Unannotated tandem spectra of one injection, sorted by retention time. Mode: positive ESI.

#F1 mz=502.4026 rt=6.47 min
MZ = 121.0617,127.1471,133.0847,165.0912,167.1064,177.1132,209.1168,221.1362,239.1525,248.2097,253.1465,271.1523,272.1603,291.2338,292.2353,297.1697,335.2621,359.2068,360.2134,361.2079,377.2297,407.3384,408.3400,424.3607,485.3475,486.3503,487.3549,500.3935
Int. = 67,60,240,119,67,74,92,48,74,59,50,54,62,119,92,55,90,546,159,67,48,798,181,252,1000,301,117,60

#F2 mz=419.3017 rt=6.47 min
MZ = 102.0646,105.0366,128.0692,163.0742,164.0773,178.1149,233.0696,239.1519,273.1583,339.1603,383.3391,388.1789,395.2268,402.2577,417.1711,417.1996
Int. = 294,382,280,1000,235,309,294,382,280,294,280,250,294,309,294,280

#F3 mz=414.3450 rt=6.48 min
MZ = 103.0522,105.0346,118.0732,121.0655,127.1519,132.1008,133.0829,143.1065,147.0807,165.0931,177.1106,183.1031,209.1190,218.0524,227.1327,228.1285,263.1733,270.1273,271.1534,272.1576,273.1562,273.2240,291.2289,317.2228,335.2940,369.1663,397.2949,399.3102
Int. = 44,47,59,52,59,59,84,49,61,147,71,54,57,61,59,52,54,47,1000,280,42,59,76,47,44,88,332,69

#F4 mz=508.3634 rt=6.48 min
MZ = 109.0661,111.0391,173.1274,212.0350,213.0321,226.0303,227.2784,229.7971,240.1522,254.1439,259.1092,291.1700,301.7162,351.0800,362.2197,365.2797,407.3419,408.3392,409.3364,421.2214,429.3190,430.3221,431.3164,442.1588,447.7870,475.3297,485.8040,489.2531
Int. = 54,54,62,54,57,60,60,60,76,71,54,71,62,60,60,52,98,166,49,76,1000,190,49,60,52,52,90,54

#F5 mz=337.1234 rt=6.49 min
MZ = 151.0994,275.2291,315.0031
Int. = 519,1000,889

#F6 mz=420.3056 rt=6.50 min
MZ = 106.0046,163.0782,171.1320,198.9888,221.9509,251.1230,318.7971
Int. = 760,720,800,800,880,1000,760

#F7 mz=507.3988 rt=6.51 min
MZ = 124.0778,133.0840,146.1045,257.2531,274.1712,313.7454,313.9487,375.1951,406.2550,407.3423,408.3457,414.7614,415.2671,424.3661,429.3205,430.3198,468.1442,485.8010,489.3102,490.8462,498.8547,499.3553,499.8567,501.3337,501.8369,501.9109,502.3391,505.8704
Int. = 123,210,159,174,133,128,133,159,251,231,154,221,128,236,933,292,174,154,133,133,1000,395,210,364,236,138,133,185

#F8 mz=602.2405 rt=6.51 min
MZ = 149.0413,157.0266,199.1233,200.1767,212.0986,221.1429,233.0792,265.1638,298.1867,304.7107,320.7594,365.1378,377.2930,381.0986,419.7617,426.1114,437.1230,445.2494,479.1603,503.3288,507.7314,519.3326,523.0772,569.8540,570.4255,577.3631,593.9039,596.3969
Int. = 541,973,1000,568,676,892,730,703,784,595,730,486,514,973,730,568,649,892,514,486,568,568,514,541,486,568,919,757

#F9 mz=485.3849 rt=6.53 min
MZ = 133.0860,134.0893,155.0967,162.1146,199.1260,294.7066,301.2741,333.7169,335.7588,336.2605,339.7171,357.7741,395.2434,395.7337,397.2585,408.3352,448.2749,465.3221,465.3796,476.8432,477.3444,477.8548,479.3205,480.3275,482.4055,482.8272,483.4130,483.8481
Int. = 199,67,65,85,67,85,83,62,109,75,70,65,72,72,67,78,70,62,101,1000,584,129,305,78,212,67,67,121

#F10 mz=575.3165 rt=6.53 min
MZ = 142.9400,143.1017,149.0612,149.0971,151.0336,193.0802,199.1288,227.1194,239.0908,244.1275,252.9851,283.2654,314.1917,326.2411,359.2176,375.2489,407.2714,411.2350,439.9623,451.2939,455.3349,461.2653,471.3288,493.3556,496.4232,497.4174,555.4113,556.3564
Int. = 1000,605,465,535,535,489,628,442,675,465,442,465,512,465,442,465,907,442,605,489,907,442,442,465,861,442,465,442

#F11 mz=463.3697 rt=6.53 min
MZ = 127.0765,133.0875,199.1260,210.1021,232.1235,254.1406,257.2451,263.1506,295.6832,333.1360,335.8413,357.7778,362.2230,370.7378,373.2075,382.2560,421.2660,432.8188,445.2954,446.3128,454.8300,455.3293,455.8334,457.3088,457.5579,457.6812,457.8066,461.8330
Int. = 72,157,92,82,203,82,118,98,82,75,79,79,233,161,108,95,89,75,102,79,1000,433,128,604,85,75,269,108

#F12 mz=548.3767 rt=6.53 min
MZ = 133.0851,173.1299,177.1093,257.2473,258.2457,271.1017,273.2008,283.1758,289.2528,331.1975,335.2552,403.2283,446.7524,451.3626,452.3680,453.3637,468.3912,469.3914,470.4057,473.3435,495.9644,509.2332,527.0542,529.3782,545.3443,545.4139,546.4025
Int. = 43,62,109,53,59,62,65,158,87,75,40,87,59,1000,317,50,823,329,121,146,62,62,81,177,146,90,106

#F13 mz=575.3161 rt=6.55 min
MZ = 100.1136,105.0467,133.0829,142.0548,142.9386,149.0098,189.1105,193.0460,193.0831,195.0594,221.1400,256.8801,263.1185,265.1023,279.1247,337.1003,421.3110,456.3399,471.3211,472.3564,495.3260,495.4045,496.4182,497.4227,549.8293,555.4394,572.4675,573.4100
Int. = 383,383,350,383,866,400,350,533,600,350,467,400,350,467,367,583,350,667,483,350,817,383,1000,583,350,667,483,733

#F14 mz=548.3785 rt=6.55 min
MZ = 133.0876,150.9747,177.1122,257.0681,257.2540,265.1800,290.2682,297.1611,298.7328,301.2780,311.2561,321.1370,364.3227,417.2401,451.3628,452.3695,453.3787,468.3891,469.3824,470.1337,470.3961,495.2077,529.3712,533.9323,545.3212,546.3509,546.4053,548.3791
Int. = 136,85,257,88,77,85,85,92,77,85,81,99,77,96,1000,397,136,860,309,85,129,96,382,103,81,107,198,96

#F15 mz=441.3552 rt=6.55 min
MZ = 113.9681,169.1946,177.1106,178.8904,188.0703,199.1233,232.1356,254.1430,265.1606,276.1670,292.2361,340.2084,348.7207,351.2027,351.7134,357.1482,421.3538,425.3170,432.8172,433.3159,433.8219,434.8274,435.2942,435.7938,436.2854,438.3748,439.3553,439.8202
Int. = 85,75,188,78,85,78,81,78,97,78,75,323,119,135,81,78,88,88,1000,407,122,85,313,323,116,113,91,78

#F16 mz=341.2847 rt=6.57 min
MZ = 105.0323,137.1316,159.9702,163.0755,164.0748,240.2355,247.2377,287.2414,332.6793,339.1141,339.1507
Int. = 758,286,231,1000,242,209,253,242,275,220,209

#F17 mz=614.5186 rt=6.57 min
MZ = 133.0861,177.1071,189.0435,205.0898,221.1401,222.1405,233.0667,235.0773,277.0925,285.2097,289.1665,315.2877,322.1570,363.2573,391.2332,415.2594,462.2056,474.3637,499.3571,514.2889,515.3580,534.3478,553.4485,597.4637,598.4546,601.4331,610.3271,612.8992
Int. = 376,215,215,290,247,247,226,215,226,236,204,258,236,247,215,226,247,204,301,236,366,183,215,1000,387,204,172,183

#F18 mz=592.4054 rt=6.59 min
MZ = 135.1021,163.0731,189.0506,210.1230,210.9250,221.1432,230.1531,241.0931,259.1670,301.2696,315.0244,319.2256,337.1000,371.1590,401.0349,401.2180,465.8891,495.2949,495.3867,496.3947,497.3978,502.8251,512.4150,513.4224,517.3664,565.8703,566.1967,589.4216
Int. = 72,61,58,75,58,64,61,58,81,90,64,58,61,58,58,70,64,72,629,200,93,107,1000,524,223,61,64,78

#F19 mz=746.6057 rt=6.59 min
MZ = 89.0586,117.0915,161.1215,168.1027,227.2270,243.1260,253.1373,283.1855,329.1785,371.2126,393.0209,440.1715,441.2734,547.3343,560.9813,641.4697,729.5410,730.5377,731.5535
Int. = 425,600,525,525,450,600,525,550,525,525,575,525,500,375,575,475,750,1000,325

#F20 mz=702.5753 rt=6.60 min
MZ = 117.0903,133.0863,157.1414,163.0731,165.0901,212.1308,221.1432,229.1076,233.1063,252.1261,256.2594,265.1621,301.0607,301.1814,353.2219,362.2200,365.1295,380.1605,503.3179,525.1990,538.3892,542.7065,605.4065,634.0440,641.4547,652.6870,685.5078,687.5211
Int. = 400,400,333,383,317,483,400,367,333,367,367,400,433,467,400,317,467,417,650,333,333,333,483,350,350,400,1000,400

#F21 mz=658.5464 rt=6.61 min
MZ = 145.0207,146.0951,155.0994,169.1121,179.1274,189.0387,211.1012,221.1365,233.0759,261.1874,296.2368,298.9188,310.1946,331.1843,332.2409,333.2128,435.3297,445.2863,459.2802,459.3177,493.7759,543.3877,561.3953,562.3978,577.3807,641.4832,642.4865,644.4896
Int. = 81,77,88,85,85,96,92,125,77,77,81,77,77,88,85,81,88,81,140,77,81,110,1000,500,92,401,125,114

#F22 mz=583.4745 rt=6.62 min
MZ = 113.1335,117.0932,131.0692,133.0853,135.0465,161.1151,169.1938,177.1121,178.1213,213.2187,218.1083,221.1371,257.2473,258.2476,265.1647,301.2734,302.2758,303.2169,345.3032,353.2154,371.2249,372.2473,415.2550,416.2594,539.4145,554.0426,572.9339,581.2394
Int. = 117,174,211,845,117,164,286,1000,169,263,127,582,775,221,225,512,174,122,211,197,131,122,385,305,286,127,131,192

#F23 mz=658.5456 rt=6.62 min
MZ = 145.0156,171.0982,177.1119,189.0505,221.1372,223.2234,230.1559,271.2657,283.2656,309.1937,359.3309,367.3079,402.2857,419.2529,459.2830,506.8495,526.1603,543.3867,546.8221,559.2634,561.3970,561.5649,562.4032,577.3490,592.7855,641.4811,642.4979,643.4863
Int. = 86,82,164,176,105,86,82,90,109,144,82,82,82,86,117,82,86,133,94,90,1000,82,394,86,121,566,117,102

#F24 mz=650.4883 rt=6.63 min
MZ = 133.0852,151.0896,168.1077,177.1080,181.1071,210.1171,223.1432,228.1125,254.1376,265.1639,283.2621,287.2009,320.2257,327.0247,337.1079,338.1044,351.7509,365.1400,383.1586,500.3179,570.3195,591.3680,627.0840,629.4178,647.5131,648.4076,648.4686,648.5433
Int. = 420,440,420,560,380,440,440,440,380,780,340,420,420,380,1000,720,380,500,440,380,440,500,400,380,580,300,380,400

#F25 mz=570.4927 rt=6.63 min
MZ = 113.1343,127.1461,133.0861,141.1122,159.1063,177.1142,178.1122,183.0063,189.0423,221.1342,265.1638,271.2610,275.0510,281.0114,283.1652,301.1743,315.2863,327.1988,371.2265,372.2322,465.3911,473.2904,509.3951,510.3962,527.2783,553.4326,554.4335,555.4337
Int. = 89,101,232,63,97,160,84,80,110,186,76,143,80,80,139,101,67,72,228,131,89,105,84,84,93,1000,245,211

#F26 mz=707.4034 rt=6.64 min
MZ = 106.9626,142.9398,144.9915,177.1159,215.0186,221.1332,239.0889,243.9878,270.9545,283.1134,301.0189,327.1386,332.1716,365.1387,366.1359,455.3365,543.3955,587.4116,588.4167,605.4324,606.4243,607.4323,627.4661,628.4774,687.5264,697.4556,703.5380,704.5436
Int. = 94,83,83,110,83,83,134,83,114,110,87,150,87,397,118,138,130,1000,276,150,252,87,157,146,98,94,94,98

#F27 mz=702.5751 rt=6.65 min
MZ = 105.0324,117.0858,133.0875,155.0844,177.1095,189.0449,223.1431,251.0725,257.2387,263.0862,266.1489,275.1894,277.0908,289.1042,304.6968,307.8421,323.8326,330.1744,413.1929,484.1650,587.4105,605.4237,606.4251,608.4186,685.5062,686.5181,699.3997,700.4023
Int. = 68,85,88,78,81,122,85,75,64,68,78,64,125,64,71,81,78,71,71,78,180,1000,522,98,281,156,78,105

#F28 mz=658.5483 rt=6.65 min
MZ = 131.0654,133.0836,134.0893,167.1064,177.1112,183.2053,212.1334,221.1402,231.0676,233.0734,239.1549,245.1537,249.1629,272.2619,276.2061,276.8740,289.0061,315.2888,411.7554,459.2807,487.0172,491.3837,513.6936,555.3066,561.3964,562.4064,641.4807,642.4879
Int. = 323,369,308,369,477,446,385,369,369,292,400,308,292,308,308,308,292,477,400,492,415,431,323,339,954,415,1000,631

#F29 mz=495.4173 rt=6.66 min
MZ = 89.0612,111.1166,113.1383,117.0908,133.0860,134.0880,169.1936,177.1135,178.1181,210.1151,213.2205,221.1379,232.1305,257.2470,258.2477,266.1680,276.1566,283.1715,301.2748,302.2799,327.2031,328.2044,331.2012,345.2365,395.2248,395.7216,451.3626,486.3325
Int. = 77,94,99,135,1000,166,166,486,144,127,218,351,75,445,80,77,77,144,199,94,547,102,99,75,108,130,268,108

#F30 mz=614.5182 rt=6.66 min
MZ = 115.1149,133.0844,134.0870,155.0992,173.1532,174.1596,177.1149,216.9323,221.1389,223.1461,231.1981,232.1962,239.1488,271.2622,311.2561,315.2908,337.1051,348.2767,356.8026,415.2633,441.2979,451.2349,461.9446,597.4600,598.4608,599.4662,607.1019,610.8257
Int. = 109,229,114,149,337,149,160,114,149,126,314,200,126,114,194,217,383,131,126,234,126,120,114,1000,297,188,114,114

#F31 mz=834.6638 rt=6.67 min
MZ = 133.0840,135.0973,173.1457,177.1068,265.1620,283.2653,295.1014,341.2726,367.2239,443.1501,447.3158,457.2391,473.1431,474.3288,485.3075,499.3463,501.2742,556.1783,582.8939,697.3454,719.5037,737.5006,738.5084,751.3986,762.7254,814.1505,817.5902,820.0097
Int. = 116,183,128,140,122,116,122,152,128,122,134,171,128,116,122,116,165,128,140,116,201,1000,475,225,195,122,280,122

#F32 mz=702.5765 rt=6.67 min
MZ = 111.1166,133.0843,177.1125,227.2004,235.0862,277.0923,287.2007,293.1579,311.2561,336.3058,340.6974,341.2618,358.2612,366.3405,415.3092,459.7082,499.3575,587.4173,597.5724,605.4277,606.4238,622.0108,627.4670,664.4002,685.5170,687.5048,699.7415,700.5464
Int. = 206,224,215,234,178,196,187,178,178,206,224,178,196,196,187,215,178,178,178,1000,224,252,178,178,645,290,178,178

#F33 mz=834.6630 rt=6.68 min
MZ = 133.0862,134.0893,161.1162,171.1189,219.1193,221.1340,221.2256,282.0955,331.1722,341.2663,341.3067,397.2441,417.2278,433.2698,440.9429,463.9507,485.2899,492.3139,499.3532,530.1671,635.4255,653.3464,690.4323,737.5015,738.5090,739.5038,769.1629,817.5911
Int. = 142,182,155,135,128,155,135,128,162,176,135,128,135,128,176,169,128,155,236,149,155,135,135,1000,770,142,142,453

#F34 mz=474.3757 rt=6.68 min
MZ = 99.0601,103.0410,117.0901,121.0645,125.0942,139.1129,142.0614,151.1091,163.0766,166.0876,169.0679,171.1111,183.0869,200.1357,210.1106,214.1204,219.1193,221.1387,222.1433,232.1235,265.1540,337.8263,428.0218,455.3418,457.3447,472.3044,472.7365,472.8224
Int. = 230,164,156,172,180,172,1000,172,164,262,197,164,164,312,197,566,172,344,172,164,164,180,189,180,172,189,172,180

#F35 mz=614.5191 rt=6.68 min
MZ = 115.1150,133.0854,156.0788,177.1151,183.2131,221.1368,227.2333,271.2701,275.2632,283.2565,290.1598,297.2378,311.2280,315.2816,337.1040,338.1118,341.2627,345.1669,377.1925,413.1988,415.2523,437.2476,509.1524,597.4568,598.4610,602.3984,609.9463,612.3546
Int. = 120,246,131,175,115,137,115,224,153,115,131,186,126,300,246,295,120,131,120,169,426,126,120,1000,284,126,142,120

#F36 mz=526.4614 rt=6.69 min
MZ = 129.0542,133.0875,135.1144,147.1228,173.1483,177.1115,183.0385,199.1260,213.2235,221.1370,231.1945,239.1487,243.1469,249.1701,253.9283,255.2321,271.2638,283.1742,309.1865,315.2867,327.2014,425.2130,477.3515,507.4100,509.4061,510.4124,511.4125,518.5761
Int. = 85,261,78,81,85,233,74,78,85,120,88,117,88,85,88,106,117,117,99,124,618,81,88,92,1000,410,88,78

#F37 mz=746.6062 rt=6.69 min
MZ = 122.0597,125.0986,133.0846,145.1064,155.0695,177.1102,219.1223,247.8725,265.1670,272.2618,283.2591,289.1616,309.1865,335.1749,341.2542,361.1948,371.2165,391.2082,403.3548,435.2793,485.2899,547.3314,548.3390,649.4479,729.5342,729.6261,730.5404,731.5477
Int. = 230,220,690,240,240,210,210,190,300,230,190,190,280,190,200,200,190,220,210,220,200,560,210,660,1000,320,870,420

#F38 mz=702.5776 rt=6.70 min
MZ = 134.0894,162.1171,174.0232,177.1079,178.1228,183.2107,221.1431,245.1319,263.1475,283.2789,309.1954,315.2932,331.1940,331.2229,341.2738,342.2845,351.1357,373.1952,373.2528,375.1912,403.1114,431.3436,504.2967,547.3752,685.5084,686.5154,687.5100,688.5269
Int. = 141,161,134,295,161,275,195,134,134,134,141,208,161,134,148,134,134,141,148,161,154,148,188,148,1000,698,154,154

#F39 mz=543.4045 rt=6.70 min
MZ = 133.0916,139.0918,155.0999,182.1413,207.1162,227.1237,227.2304,245.1506,287.2344,296.2077,310.1723,311.1813,354.1996,365.1390,387.2439,413.1888,440.1460,480.4712,480.5714,487.3638,498.4915,507.3748,508.0002,519.0019,525.3760,529.3710,541.3464,541.8393
Int. = 510,425,532,489,532,617,489,532,468,553,340,404,489,404,489,447,447,532,574,468,553,447,425,510,425,468,1000,404

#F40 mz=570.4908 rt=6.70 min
MZ = 89.0564,97.1010,113.1313,133.0821,163.1008,177.1097,183.2108,221.1383,233.0695,255.2258,265.1673,266.1522,271.2688,297.2429,299.2451,299.9471,315.2931,353.2246,371.2288,372.2264,383.1662,438.1129,439.2580,500.7313,553.4283,554.4290,555.4316,558.9951
Int. = 100,95,95,156,95,265,118,204,95,104,123,104,90,398,114,90,95,90,498,114,104,104,104,133,1000,346,109,104

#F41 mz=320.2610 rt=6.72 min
MZ = 97.0638,107.9664,145.0858,146.0880,151.0945,159.1348,173.0768,201.1472,202.1552,219.1583,229.1411,247.1533,266.9443,276.9270,318.1974
Int. = 77,70,1000,73,66,70,133,465,66,126,52,80,70,66,133

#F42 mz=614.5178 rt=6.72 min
MZ = 111.1188,133.0860,139.1505,157.0989,161.1214,177.1142,178.1137,179.1885,183.2132,219.1342,221.1419,239.8227,249.2173,285.2769,302.6805,312.2567,315.2748,316.2852,325.2004,359.3309,409.3346,415.2581,465.3782,467.0610,528.8545,597.4579,598.4613,599.4683
Int. = 126,186,114,132,120,192,120,126,150,114,252,156,150,138,144,120,162,120,198,156,126,425,168,120,138,1000,413,198

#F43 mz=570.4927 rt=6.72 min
MZ = 111.0727,133.0646,133.0879,159.0762,175.0987,177.1114,221.1397,243.1517,265.1621,269.1740,271.2631,309.1867,315.2713,327.2477,328.2069,329.2035,366.1314,371.2275,371.2776,372.2332,383.2637,409.3145,465.3825,539.5057,553.4313,554.4304,556.4431,563.3613
Int. = 114,109,218,99,129,163,139,109,99,114,158,109,104,124,114,104,104,530,109,139,119,104,163,104,1000,371,114,104

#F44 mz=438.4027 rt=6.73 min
MZ = 111.1145,117.0859,127.1473,133.0876,141.1180,152.0957,161.1213,177.1125,183.2075,221.1384,222.1404,239.1490,240.1527,271.2689,311.1825,334.1603,339.2128,342.0456,353.2140,357.2873,369.8651,421.3501,422.3532,423.3593
Int. = 79,82,86,210,79,75,97,210,82,90,86,865,172,75,101,124,75,90,86,75,82,1000,109,49

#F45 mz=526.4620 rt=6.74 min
MZ = 89.0583,113.1334,131.0699,133.0646,133.0865,141.1613,149.0972,177.1116,178.1122,183.2124,184.2078,203.1384,225.1463,266.1755,271.2673,272.2665,281.7985,309.1936,310.1689,315.2980,316.2936,327.2003,328.2095,415.2202,489.3568,509.4034,510.4073,516.3603
Int. = 49,89,61,49,82,84,54,203,47,115,56,49,49,49,82,51,49,96,115,117,61,362,152,54,51,1000,156,51

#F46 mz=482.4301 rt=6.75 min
MZ = 103.0390,112.0807,117.0901,133.0854,134.0848,155.0992,175.1081,177.1133,183.2115,189.9317,195.1206,221.1400,232.1296,239.1443,265.1643,271.2643,281.7951,283.1745,284.1819,286.1404,337.1033,339.2531,400.3140,465.3787,466.3817,467.3873,467.7873,476.3097
Int. = 42,40,40,182,62,44,42,154,70,42,168,124,56,64,58,42,42,780,70,46,42,42,66,1000,188,58,44,58

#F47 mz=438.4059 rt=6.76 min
MZ = 102.0686,133.0852,134.0917,155.0992,174.9897,177.1127,178.1116,195.1320,210.1113,216.0431,221.1334,239.1472,240.1573,251.0693,265.1671,271.2604,319.0597,340.2095,353.1791,355.2945,357.2384,367.1287,368.8411,397.1064,421.3541,422.3574
Int. = 62,266,65,62,54,99,65,68,65,73,99,1000,93,59,56,45,56,56,51,88,62,65,56,62,754,127

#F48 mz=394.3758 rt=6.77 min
MZ = 110.0734,113.1314,124.0845,133.0853,177.0578,177.1138,182.9365,195.1221,196.1263,236.1393,243.1409,304.1107,338.7884,377.3299,378.3315
Int. = 63,93,90,128,87,44,68,1000,87,60,57,60,57,240,194

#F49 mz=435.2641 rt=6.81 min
MZ = 120.0887,133.0871,141.1723,149.1312,177.1129,239.1495,240.1502,271.2749,325.2581,331.3171,333.2964,334.2946,335.3081,338.2724,353.1654,355.0098,355.2820,356.2892,357.2815,358.3027,397.1659,421.3533,422.3575,433.1997,433.2904
Int. = 57,193,62,51,87,897,77,33,54,51,51,41,36,57,49,51,1000,172,95,62,54,900,39,57,36

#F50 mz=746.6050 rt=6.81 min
MZ = 117.0923,133.0859,183.2118,219.1194,221.1390,223.1996,237.1501,265.1703,283.2604,309.1861,317.0954,337.0157,337.1011,345.2557,381.2889,425.2132,438.2420,448.0689,473.8830,547.3300,609.8484,632.7424,685.4995,729.5371,730.5375,738.9706,741.9709,744.5955
Int. = 181,336,181,181,302,190,172,293,586,164,172,181,172,190,164,310,172,164,190,267,164,198,164,1000,802,181,198,164

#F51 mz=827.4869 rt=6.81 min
MZ = 234.9979,275.1499,281.1298,283.1484,309.1327,325.1972,330.1745,333.3141,343.1901,355.2846,361.2139,365.1847,366.1982,399.3124,425.2169,426.2127,427.2150,607.2833,630.1495,776.0102
Int. = 78,64,61,78,54,68,64,91,68,68,81,68,54,68,1000,304,125,64,88,81

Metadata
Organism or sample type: Homo sapiens
Acquired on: maXis
Sample: material: skin swab
Data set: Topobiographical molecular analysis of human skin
